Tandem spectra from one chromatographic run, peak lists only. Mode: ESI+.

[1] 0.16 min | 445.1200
120.0615 [864] 131.9063 [1008] 131.9486 [1777] 131.9904 [1285] 132.0037 [943] 132.0128 [961] 132.0406 [986] 132.0842 [1163] 142.8877 [813] 168.0136 [953] 197.0887 [1449] 197.1073 [1726] 197.1603 [1512] 197.1932 [1094] 199.2148 [1038] 200.0281 [2120] 270.1420 [1356] 325.7773 [904] 325.8700 [743] 325.9066 [769] 326.0344 [716] 340.8192 [833] 340.9331 [4538] 341.0240 [1299] 342.8810 [1946] 352.8427 [1158] 409.2184 [1212] 429.0882 [9999]

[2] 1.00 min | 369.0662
120.0832 [650] 131.9082 [694] 131.9291 [484] 131.9520 [511] 132.0171 [490] 136.0480 [2634] 142.9472 [695] 197.0181 [595] 197.0485 [498] 197.1051 [756] 197.2051 [521] 197.2285 [448] 197.2332 [449] 200.0255 [787] 241.1540 [497] 249.0598 [556] 249.1072 [3564] 255.9844 [654] 256.0083 [9999] 270.1855 [788] 271.0274 [1564] 340.9239 [2116] 342.8696 [475] 350.1456 [761] 350.8634 [929] 351.0313 [685] 351.1498 [558] 352.8955 [620]

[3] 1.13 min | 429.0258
131.8848 [1072] 131.8968 [817] 131.9205 [903] 131.9321 [994] 131.9637 [1058] 131.9886 [918] 132.0332 [806] 197.0100 [999] 197.0290 [918] 197.0540 [906] 197.0807 [1251] 197.1113 [829] 197.1323 [1045] 197.1755 [1226] 197.2091 [828] 200.0270 [1261] 236.9980 [9999] 270.1593 [887] 270.1890 [877] 318.9234 [1382] 325.8964 [824] 340.7880 [945] 340.9012 [4272] 341.0174 [3657] 342.8740 [1454] 352.8928 [854] 359.0290 [2365] 409.2772 [823]

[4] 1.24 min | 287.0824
70.9166 [820] 70.9266 [991] 70.9337 [1876] 70.9391 [807] 70.9441 [1532] 70.9505 [875] 70.9707 [1804] 70.9789 [774] 70.9836 [1035] 70.9959 [873] 71.0162 [1224] 71.0331 [1147] 71.0510 [863] 94.8759 [837] 120.0771 [1279] 131.8894 [1015] 131.9535 [975] 132.0030 [845] 177.0672 [9999] 190.0905 [1021] 197.0401 [799] 197.0894 [981] 197.1539 [766] 197.1836 [919] 197.2142 [930] 199.2093 [781] 200.0289 [1378] 270.1723 [1218]

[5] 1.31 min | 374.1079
131.9173 [813] 131.9279 [663] 131.9609 [763] 131.9843 [669] 132.0003 [510] 136.0759 [644] 165.0540 [1625] 180.1019 [535] 182.0809 [9296] 197.0382 [667] 197.0561 [552] 197.1189 [630] 197.1331 [861] 197.1888 [590] 197.2255 [601] 198.0753 [590] 198.1124 [1471] 200.0279 [985] 225.0616 [2391] 242.0883 [9999] 242.1137 [592] 270.1669 [597] 320.0975 [545] 340.9316 [2619] 342.8727 [544] 348.9105 [602] 352.8694 [691] 356.0947 [3921]

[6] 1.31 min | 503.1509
131.9205 [264] 131.9423 [295] 131.9568 [330] 132.0065 [406] 165.0552 [402] 182.0808 [1442] 197.0457 [319] 197.0941 [371] 197.1036 [310] 197.1537 [338] 197.1715 [294] 197.1973 [289] 197.2221 [333] 200.0297 [375] 258.0604 [261] 276.0711 [629] 281.0513 [743] 286.0556 [504] 299.0618 [286] 300.1573 [399] 304.0661 [1509] 321.0817 [908] 322.0762 [9999] 326.0377 [274] 340.9260 [1422] 342.8710 [495] 466.6878 [597] 474.9091 [328]

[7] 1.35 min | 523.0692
131.9246 [417] 131.9501 [460] 131.9850 [387] 131.9930 [354] 132.0190 [490] 168.0055 [403] 182.0811 [2903] 197.0525 [373] 197.0763 [558] 197.0952 [394] 197.1299 [492] 197.1586 [494] 197.1768 [431] 197.2158 [443] 199.2056 [363] 200.0278 [690] 270.1535 [687] 325.8481 [342] 325.9079 [330] 340.9335 [1792] 342.8645 [573] 352.8556 [531] 363.1544 [984] 409.2271 [541] 443.1116 [9999] 466.6748 [799] 474.9080 [397] 480.2708 [354]

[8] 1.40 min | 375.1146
94.8691 [481] 120.0683 [704] 128.0447 [513] 131.9081 [643] 131.9203 [426] 131.9509 [458] 131.9750 [449] 132.0098 [443] 132.0284 [508] 168.0102 [402] 172.8980 [378] 197.0241 [550] 197.0433 [567] 197.1028 [439] 197.1243 [715] 197.1668 [561] 197.2115 [608] 197.2422 [508] 199.2061 [489] 200.0298 [891] 225.0636 [539] 243.0723 [9999] 260.1968 [1639] 270.1536 [814] 325.9506 [402] 340.9081 [2252] 342.8727 [625] 352.8493 [897]

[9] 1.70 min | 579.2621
160.1602 [427] 197.0506 [1131] 197.0890 [821] 197.1327 [1372] 197.1647 [655] 197.1937 [685] 197.2042 [652] 197.2492 [919] 199.2068 [590] 200.0274 [1141] 226.1176 [1321] 254.1144 [618] 272.1251 [1008] 283.7825 [552] 290.1345 [9999] 326.1699 [441] 340.9431 [3132] 341.0539 [568] 342.7887 [452] 342.8504 [1045] 390.8650 [421] 466.6555 [949] 474.9218 [903] 568.8295 [450] 571.5898 [510] 571.7247 [842] 571.8969 [1102] 572.0514 [1131]

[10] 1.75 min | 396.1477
120.0678 [614] 131.9310 [754] 131.9601 [478] 131.9762 [591] 132.0150 [363] 132.0323 [670] 132.0452 [514] 132.1077 [361] 151.0612 [4321] 170.9545 [445] 197.0786 [453] 197.1175 [772] 197.1447 [848] 197.2029 [491] 197.2377 [987] 199.2096 [561] 200.0280 [848] 220.1183 [695] 231.0506 [397] 270.1536 [837] 283.1035 [5956] 283.9819 [371] 340.9193 [2348] 342.8757 [785] 348.8943 [467] 352.8523 [907] 360.1255 [607] 378.1395 [9999]

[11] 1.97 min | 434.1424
120.0790 [462] 131.9706 [568] 131.9950 [357] 132.0158 [867] 132.0485 [425] 132.0734 [290] 132.0837 [294] 132.0929 [436] 142.9032 [324] 172.9147 [301] 197.1199 [701] 197.1416 [335] 197.1773 [304] 197.2018 [515] 197.2388 [414] 199.2050 [318] 200.0282 [630] 258.0740 [2634] 258.1122 [9999] 270.1782 [685] 281.8091 [290] 301.1050 [386] 326.0909 [396] 340.9152 [1982] 342.8784 [823] 348.9281 [390] 352.8809 [673] 409.2604 [462]

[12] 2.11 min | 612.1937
170.9841 [699] 172.9105 [820] 197.0621 [1566] 197.1012 [941] 197.1429 [1465] 197.1764 [679] 197.2423 [1283] 199.2027 [942] 200.0294 [1625] 270.1735 [1544] 271.0808 [5185] 273.9320 [546] 321.8934 [549] 326.0710 [627] 340.9139 [4653] 342.8766 [1667] 348.9373 [652] 352.8781 [1279] 397.0689 [556] 409.2555 [731] 422.7654 [548] 447.1126 [9999] 466.6942 [2088] 474.5096 [612] 474.9431 [1334] 480.3029 [1048] 569.1718 [567] 571.6003 [2900]

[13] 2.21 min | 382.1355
120.0840 [882] 131.9332 [459] 131.9807 [1039] 132.0058 [500] 132.0424 [426] 132.0925 [515] 136.0615 [9999] 142.9108 [503] 168.0079 [485] 172.9230 [560] 197.0383 [443] 197.0656 [596] 197.1090 [439] 197.1167 [465] 197.1477 [897] 197.1936 [454] 197.2065 [599] 197.2525 [548] 199.2066 [543] 200.0316 [920] 270.1884 [908] 325.8803 [525] 326.0055 [448] 340.8453 [477] 340.8842 [2499] 342.8694 [696] 348.9233 [470] 352.9000 [695]

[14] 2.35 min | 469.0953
120.0711 [629] 131.9567 [423] 131.9786 [679] 131.9923 [411] 132.0047 [387] 132.0323 [331] 132.0661 [635] 132.0796 [304] 142.8927 [336] 197.0995 [381] 197.1355 [710] 197.1695 [537] 197.1793 [569] 197.1992 [287] 197.2212 [507] 200.0309 [558] 270.1568 [862] 281.1017 [369] 293.0627 [9999] 325.8324 [406] 326.0185 [446] 340.8702 [331] 340.9204 [2160] 342.8665 [648] 348.9219 [352] 352.8573 [608] 409.2297 [515] 466.6744 [889]

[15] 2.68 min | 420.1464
120.0780 [827] 131.9061 [1091] 131.9326 [748] 131.9828 [1180] 132.0149 [630] 172.9125 [680] 197.0053 [731] 197.0233 [1222] 197.0569 [826] 197.1152 [727] 197.1348 [740] 197.1639 [1334] 197.1846 [1250] 197.2210 [649] 199.2096 [756] 200.0285 [1655] 209.0798 [2409] 227.0916 [2651] 244.1326 [9999] 270.1738 [1432] 325.6665 [663] 325.8384 [1022] 325.9792 [669] 340.8919 [4160] 342.8817 [1168] 352.8851 [1018] 403.1243 [1924] 409.2614 [1055]

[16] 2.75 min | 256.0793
70.9215 [1127] 70.9267 [976] 70.9382 [1849] 70.9468 [1282] 70.9553 [1132] 70.9604 [1952] 70.9641 [772] 70.9708 [714] 70.9769 [1268] 70.9950 [1465] 71.0055 [765] 71.0125 [1142] 71.0228 [938] 71.0270 [767] 112.0365 [9999] 131.9101 [632] 131.9322 [850] 131.9774 [912] 131.9875 [605] 132.0392 [689] 168.0175 [591] 197.0303 [871] 197.0522 [721] 197.0691 [769] 197.1290 [1023] 197.1876 [1058] 199.2058 [621] 200.0290 [1118]

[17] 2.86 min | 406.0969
120.0895 [487] 131.8472 [586] 131.8620 [765] 131.8819 [553] 131.8909 [430] 131.9228 [530] 131.9565 [395] 131.9710 [565] 171.0329 [414] 196.9559 [759] 196.9750 [612] 197.0381 [742] 197.1075 [588] 197.1341 [488] 197.1623 [474] 197.1866 [662] 197.2129 [419] 199.2054 [467] 200.0296 [963] 256.0443 [514] 270.1741 [436] 270.2298 [414] 274.0543 [9999] 325.7166 [426] 340.9366 [2446] 342.8671 [801] 348.9070 [393] 365.9941 [440]

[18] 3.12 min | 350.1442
131.8952 [1074] 131.9050 [1033] 131.9152 [705] 131.9353 [832] 131.9688 [1080] 131.9827 [1101] 131.9917 [705] 132.0051 [793] 168.0149 [782] 197.0055 [730] 197.0251 [1009] 197.0569 [822] 197.0949 [893] 197.1181 [889] 197.1394 [945] 197.1877 [1092] 199.2050 [964] 200.0278 [1617] 270.1413 [984] 270.1800 [854] 305.0861 [9999] 325.7834 [774] 325.8453 [898] 325.9909 [720] 340.9180 [3340] 340.9600 [1074] 341.0158 [883] 342.8817 [1300]

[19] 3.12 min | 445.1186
120.0725 [801] 131.8652 [776] 131.8904 [1297] 131.9096 [1245] 131.9514 [1350] 131.9749 [998] 131.9995 [757] 142.8949 [831] 168.0119 [938] 196.9985 [1094] 197.0205 [1146] 197.0381 [1002] 197.0804 [1379] 197.0963 [1063] 197.1553 [1470] 197.1791 [1455] 197.2033 [1035] 200.0280 [1876] 270.1590 [1217] 325.9164 [826] 340.9051 [4738] 341.0178 [875] 342.8812 [1499] 352.8608 [1322] 357.0528 [3713] 359.0315 [871] 409.2321 [1514] 429.0884 [9999]

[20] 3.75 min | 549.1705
146.0542 [531] 172.9070 [652] 188.0698 [6786] 196.8498 [843] 196.8699 [542] 196.8871 [563] 196.9018 [863] 196.9350 [578] 196.9469 [485] 196.9638 [794] 197.0026 [902] 197.0307 [465] 197.0503 [512] 197.0839 [729] 197.1619 [671] 197.2443 [476] 199.2088 [561] 200.0272 [1169] 205.0970 [9999] 270.1665 [1081] 340.8369 [714] 340.8910 [3034] 342.8922 [1092] 352.8688 [993] 409.2469 [596] 466.7118 [1560] 474.9325 [759] 480.2943 [615]

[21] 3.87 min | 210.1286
70.8912 [1677] 70.8964 [918] 70.9006 [1221] 70.9042 [1415] 70.9080 [1037] 70.9119 [637] 70.9294 [825] 70.9349 [1463] 70.9393 [626] 70.9562 [873] 70.9623 [926] 70.9669 [795] 70.9734 [625] 70.9795 [687] 70.9840 [578] 70.9909 [646] 120.0632 [603] 131.8783 [638] 131.9282 [749] 191.0891 [3330] 192.0953 [9999] 193.1017 [6064] 196.8957 [1045] 196.9763 [1021] 197.0387 [620] 197.0931 [964] 197.1748 [656] 200.0279 [997]

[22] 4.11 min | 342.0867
94.8749 [740] 120.0767 [1449] 131.8622 [814] 131.8718 [757] 131.8935 [973] 131.9056 [875] 131.9392 [757] 131.9503 [733] 132.0217 [823] 134.0266 [3576] 142.9004 [646] 166.0874 [737] 172.9106 [843] 176.0373 [9999] 196.9552 [895] 196.9743 [1003] 196.9962 [705] 197.0133 [1244] 197.0460 [971] 197.0768 [912] 197.0962 [924] 197.1366 [829] 197.1460 [718] 197.2180 [923] 199.2080 [1005] 200.0271 [1315] 270.1700 [1197] 297.1535 [1651]

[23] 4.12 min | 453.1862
120.0637 [458] 131.8622 [417] 131.8847 [328] 131.9215 [372] 131.9299 [289] 131.9544 [352] 196.9623 [395] 196.9813 [402] 197.0013 [358] 197.0341 [438] 197.0639 [487] 197.0806 [307] 197.1274 [397] 197.1603 [328] 197.2039 [438] 199.2104 [319] 200.0260 [581] 270.1422 [650] 277.0684 [2534] 277.1546 [9999] 325.6848 [280] 325.7436 [315] 340.8200 [287] 340.9225 [1642] 342.8690 [547] 352.8389 [562] 409.2090 [544] 435.1407 [869]

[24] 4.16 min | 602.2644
168.0066 [859] 196.9707 [1241] 196.9919 [1189] 197.0314 [1233] 197.0519 [900] 197.0687 [1337] 197.1146 [1578] 197.1592 [1396] 197.1906 [1227] 199.2086 [1241] 200.0268 [1701] 255.1742 [4157] 270.1523 [1582] 283.1702 [2158] 301.1801 [4126] 340.9118 [4777] 342.8697 [1811] 348.9146 [926] 351.1655 [1266] 352.8481 [1627] 409.2271 [1267] 422.1989 [3274] 440.2097 [9999] 466.6825 [2107] 474.9165 [1357] 480.2673 [1165] 513.2155 [3142] 571.5552 [3266]

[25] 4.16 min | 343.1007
120.0696 [574] 131.8654 [559] 131.8904 [421] 131.9081 [717] 131.9441 [652] 131.9613 [456] 131.9790 [640] 167.0676 [9999] 168.0033 [425] 190.8982 [630] 190.9115 [668] 190.9918 [3371] 196.9690 [461] 197.0388 [574] 197.0557 [531] 197.1003 [607] 197.1308 [466] 197.1511 [455] 197.1671 [691] 197.2324 [484] 197.2491 [424] 199.2072 [509] 200.0301 [857] 270.1524 [766] 325.7236 [420] 340.8362 [453] 340.8970 [2293] 341.0028 [439]

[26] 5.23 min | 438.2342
120.0590 [187] 120.0731 [226] 131.9333 [265] 131.9429 [301] 131.9870 [206] 132.0203 [365] 132.1144 [187] 168.0014 [166] 197.0738 [335] 197.1542 [232] 197.1734 [161] 197.2072 [320] 197.2493 [170] 199.2099 [195] 200.0248 [400] 220.1082 [337] 262.1103 [239] 263.1494 [1013] 270.1552 [253] 325.9241 [280] 340.8824 [235] 340.9376 [1001] 342.8624 [200] 352.8472 [255] 376.2325 [281] 394.2443 [9999] 409.2184 [176] 420.0366 [165]

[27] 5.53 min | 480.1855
131.9276 [266] 131.9381 [371] 131.9599 [247] 131.9849 [226] 131.9965 [295] 132.0184 [288] 132.0468 [355] 132.0911 [288] 142.9951 [244] 197.0514 [240] 197.0722 [410] 197.1123 [306] 197.1533 [473] 197.1900 [254] 197.2190 [336] 197.2468 [238] 199.2067 [366] 200.0242 [441] 203.0698 [9999] 221.0811 [600] 304.1167 [1885] 304.1540 [7470] 325.8859 [316] 340.9682 [1352] 342.8714 [430] 379.1018 [3059] 466.6839 [699] 474.9273 [420]

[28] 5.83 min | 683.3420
197.1024 [1177] 197.1534 [715] 197.1711 [807] 197.1854 [1016] 197.2517 [1015] 199.2119 [927] 200.0266 [1615] 235.1463 [682] 263.1401 [804] 270.1752 [1510] 340.9876 [3767] 342.8596 [1191] 352.8824 [1279] 403.1992 [2844] 409.2608 [1103] 421.2093 [3706] 466.6703 [1793] 474.9261 [1133] 476.2486 [1330] 480.3106 [749] 524.2526 [1170] 534.2381 [9999] 552.2484 [6415] 571.6073 [2352] 639.0750 [704] 647.3220 [3713] 665.3290 [4802] 672.0038 [2898]

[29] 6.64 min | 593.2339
180.1018 [200] 197.0174 [175] 197.0364 [285] 197.0543 [191] 197.0720 [213] 197.1176 [357] 197.1497 [283] 197.1840 [278] 197.2331 [320] 199.2141 [201] 200.0282 [415] 270.1961 [180] 270.2267 [208] 291.1697 [757] 292.1178 [5102] 303.1704 [2307] 340.9169 [206] 340.9689 [1053] 341.0232 [179] 342.8672 [384] 417.2015 [9999] 466.6788 [481] 468.1495 [742] 474.9170 [231] 571.6599 [276] 571.7269 [231] 571.9744 [262] 572.1196 [203]

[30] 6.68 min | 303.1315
70.9097 [854] 70.9137 [651] 70.9220 [592] 70.9277 [1157] 70.9324 [961] 70.9365 [850] 70.9417 [834] 70.9469 [719] 70.9529 [608] 70.9598 [662] 70.9665 [900] 70.9704 [984] 70.9923 [663] 71.0100 [662] 71.0274 [585] 131.8774 [634] 131.9222 [899] 131.9406 [582] 131.9984 [622] 180.1015 [9999] 197.0726 [841] 199.2135 [696] 200.0272 [1041] 215.1155 [1197] 257.1896 [3017] 267.1748 [709] 285.1852 [5161] 285.2221 [676]

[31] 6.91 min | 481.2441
120.0656 [504] 131.9753 [665] 131.9910 [527] 132.0179 [399] 132.0657 [459] 132.1151 [421] 180.1013 [948] 197.1392 [638] 197.1824 [521] 197.2002 [547] 197.2274 [423] 199.2155 [418] 200.0259 [619] 270.1481 [850] 304.1540 [3142] 305.1572 [9999] 305.2069 [4331] 325.9749 [391] 340.8070 [386] 340.9023 [841] 340.9426 [1033] 340.9629 [1031] 342.8612 [616] 348.9121 [493] 352.8471 [753] 409.2171 [409] 466.6718 [868] 474.9028 [412]

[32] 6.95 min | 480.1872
120.0773 [795] 131.9206 [822] 131.9470 [601] 131.9634 [737] 132.0134 [858] 132.0786 [708] 168.0100 [735] 197.0517 [1021] 197.0719 [884] 197.1157 [882] 197.1374 [875] 197.1638 [611] 197.1814 [952] 197.2113 [698] 197.2327 [1035] 199.2133 [877] 200.0241 [1505] 270.1609 [873] 270.1989 [718] 304.1543 [9999] 325.9187 [597] 340.9638 [3225] 341.0742 [594] 342.8754 [1114] 352.8558 [691] 352.9197 [801] 466.6923 [1742] 474.9158 [681]

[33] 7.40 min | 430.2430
120.0839 [1319] 131.9336 [1156] 131.9560 [1008] 131.9804 [937] 132.0432 [1117] 142.9096 [810] 172.9206 [774] 197.0630 [1176] 197.0862 [879] 197.1066 [962] 197.1463 [1283] 197.2005 [846] 197.2464 [1185] 199.2054 [1085] 200.0270 [1409] 201.1626 [787] 253.1937 [904] 254.1983 [3147] 270.1872 [1455] 326.0856 [789] 337.2531 [2146] 340.9683 [4184] 341.0829 [736] 342.0179 [956] 342.8742 [1472] 352.8994 [1418] 409.2753 [931] 412.2841 [9999]

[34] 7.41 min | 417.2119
120.0751 [937] 131.9543 [885] 131.9974 [607] 132.0192 [703] 132.0423 [698] 132.0761 [676] 132.1180 [425] 142.9000 [470] 172.9083 [467] 197.0906 [842] 197.1009 [911] 197.1734 [576] 197.1899 [967] 197.2076 [743] 199.2054 [571] 200.0286 [1066] 270.1685 [1095] 292.1177 [9999] 303.1700 [2588] 325.7754 [437] 325.9463 [563] 340.9916 [3029] 342.8690 [702] 348.9144 [635] 352.8755 [1064] 381.1951 [665] 399.2008 [2215] 409.2492 [654]

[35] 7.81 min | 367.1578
117.8374 [491] 131.9005 [807] 131.9439 [759] 131.9701 [823] 132.0205 [843] 132.0645 [601] 143.0087 [1162] 173.0404 [1059] 197.0119 [705] 197.0332 [1012] 197.0698 [723] 197.0913 [1035] 197.1140 [811] 197.1405 [735] 197.1759 [633] 197.2124 [669] 197.2316 [1328] 199.2096 [779] 200.0243 [1128] 269.1897 [9999] 287.1999 [4177] 301.0487 [460] 325.6510 [392] 325.8248 [757] 340.9999 [3149] 342.8784 [896] 348.9225 [505] 353.1427 [1733]

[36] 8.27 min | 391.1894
120.0873 [1368] 131.8914 [718] 131.9026 [1334] 131.9180 [804] 131.9317 [1150] 131.9485 [1424] 131.9931 [731] 132.0004 [698] 172.9258 [937] 197.0213 [1393] 197.0382 [1155] 197.0695 [1033] 197.0794 [1208] 197.1019 [1428] 197.1238 [914] 197.1548 [731] 197.1825 [1160] 197.2397 [924] 199.2088 [1031] 200.0270 [1731] 270.1974 [1814] 325.7962 [762] 325.8498 [727] 340.8742 [840] 340.9814 [4733] 342.8775 [1841] 344.1882 [9999] 352.9093 [1661]

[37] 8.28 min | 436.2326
131.9059 [1533] 131.9181 [951] 131.9306 [1622] 131.9471 [1421] 131.9648 [1258] 131.9953 [1189] 132.0415 [1061] 168.0112 [1153] 172.9228 [1059] 197.0229 [1299] 197.0451 [1488] 197.0641 [923] 197.0720 [1064] 197.0978 [1540] 197.1302 [1044] 197.1596 [926] 197.1917 [1501] 197.2406 [1052] 199.2078 [1014] 200.0263 [1871] 270.1880 [1030] 270.2154 [1084] 311.1388 [9999] 325.7959 [804] 340.8947 [1158] 340.9526 [4780] 342.8789 [1888] 352.8954 [962]

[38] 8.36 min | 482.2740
131.9336 [329] 131.9467 [584] 131.9602 [454] 131.9920 [342] 132.0206 [331] 132.0654 [329] 197.0669 [416] 197.0893 [728] 197.1215 [426] 197.1647 [687] 197.2236 [640] 197.2547 [542] 199.2092 [471] 200.0227 [560] 253.1949 [1659] 271.2052 [9999] 289.2159 [849] 306.1827 [534] 325.7573 [321] 325.9260 [385] 326.0244 [342] 340.9018 [566] 340.9568 [1908] 342.8615 [595] 429.2245 [324] 447.2376 [1346] 466.6736 [883] 474.8983 [441]

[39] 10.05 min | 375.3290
94.8861 [273] 95.0851 [184] 109.1007 [186] 120.0890 [234] 123.1169 [261] 131.8677 [311] 131.8959 [306] 131.9063 [336] 131.9406 [292] 131.9517 [232] 132.0223 [199] 196.9561 [257] 196.9764 [249] 196.9989 [281] 197.0153 [346] 197.0498 [265] 197.0786 [304] 197.0977 [318] 197.1389 [332] 197.1771 [189] 197.2220 [355] 200.0261 [458] 211.2054 [2402] 270.1974 [290] 313.2369 [9999] 340.9995 [1248] 342.8595 [460] 352.9023 [299]

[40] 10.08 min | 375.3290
123.1166 [261] 131.8671 [426] 131.9103 [512] 131.9444 [352] 131.9612 [303] 131.9800 [334] 132.0251 [275] 196.9621 [307] 196.9871 [430] 197.0185 [385] 197.0424 [298] 197.0542 [278] 197.0810 [240] 197.1016 [421] 197.1504 [360] 197.2304 [262] 197.2534 [233] 199.2048 [266] 200.0253 [601] 211.2053 [2925] 270.1463 [275] 313.2369 [9999] 325.7835 [243] 325.9131 [251] 341.0142 [1535] 342.8932 [379] 348.9263 [267] 353.1744 [453]

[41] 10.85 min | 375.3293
94.8880 [896] 120.0922 [1122] 131.8952 [1418] 131.9155 [846] 131.9256 [776] 131.9407 [991] 131.9570 [1025] 131.9767 [699] 131.9795 [718] 132.0045 [1125] 156.8544 [713] 168.0142 [826] 170.9769 [723] 197.0057 [1207] 197.0287 [934] 197.0884 [1572] 197.1883 [1032] 197.2076 [762] 199.2071 [1012] 200.0262 [1759] 211.2053 [2346] 270.2078 [1269] 313.2367 [9999] 325.9761 [737] 341.0227 [3784] 341.1304 [1063] 342.8786 [1819] 352.9245 [1179]

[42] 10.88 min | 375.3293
120.0693 [1030] 131.9415 [1476] 131.9578 [1111] 131.9813 [851] 132.0208 [862] 132.0384 [711] 168.0128 [1028] 197.0783 [1009] 197.0922 [798] 197.1084 [973] 197.1315 [1138] 197.1544 [772] 197.1849 [1010] 197.2236 [994] 197.2495 [1346] 199.2087 [851] 200.0278 [1589] 211.2047 [2384] 313.2367 [9999] 325.9208 [943] 326.0932 [785] 340.9759 [1300] 341.0230 [4140] 341.0704 [1115] 341.1252 [948] 342.8842 [1575] 348.9265 [1367] 352.8453 [817]

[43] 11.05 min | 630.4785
196.9915 [326] 197.0169 [426] 197.0465 [570] 197.0761 [314] 197.1083 [399] 197.1293 [425] 197.1773 [413] 199.2103 [355] 200.0272 [673] 243.2312 [343] 265.1636 [310] 270.1498 [593] 287.2588 [494] 325.7675 [252] 325.9695 [260] 340.9510 [356] 341.0025 [1732] 341.1068 [409] 342.8782 [550] 352.8466 [645] 409.2191 [561] 459.2807 [928] 466.6910 [775] 474.9288 [625] 480.2619 [398] 571.5537 [1099] 578.0980 [330] 613.4519 [9999]

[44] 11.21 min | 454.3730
120.0660 [1792] 131.8702 [1371] 131.8988 [1290] 131.9097 [1213] 131.9419 [1022] 131.9558 [956] 142.8891 [911] 196.9679 [1070] 196.9815 [1083] 197.0004 [1029] 197.0213 [1676] 197.0510 [1229] 197.0805 [1087] 197.1012 [1212] 197.1250 [919] 197.1449 [1527] 197.1842 [990] 197.2291 [1348] 200.0281 [1523] 270.1458 [1900] 341.0490 [4904] 341.1584 [948] 342.8681 [1468] 348.9110 [1036] 352.8442 [1638] 363.7914 [1529] 409.2168 [1243] 437.3468 [9999]

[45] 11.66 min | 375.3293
94.8665 [1053] 120.0657 [1610] 131.8917 [1177] 131.9007 [1673] 131.9184 [1028] 131.9437 [1249] 131.9588 [1987] 132.0062 [1041] 132.0175 [681] 132.0537 [843] 142.8890 [1157] 197.0148 [1514] 197.0502 [1220] 197.0883 [1620] 197.1387 [827] 197.1589 [906] 197.1912 [1173] 197.2104 [1537] 199.2117 [1045] 200.0278 [1981] 211.2049 [2546] 239.3010 [787] 270.1463 [1990] 313.2371 [9999] 341.0384 [5341] 342.8746 [1846] 348.9116 [1158] 352.8440 [2146]

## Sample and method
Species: Homo sapiens
MS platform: LTQ Orbitrap
Time: 48 h
Material: urine
Treatment: bilberry (Vaccinium myrtillus) supplement
Method: positive ionization, DDA, LTQ Orbitrap
Data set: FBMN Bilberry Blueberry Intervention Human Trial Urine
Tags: Metabolomics, Clinical trial, Human Urine, High Resolution LC-MS
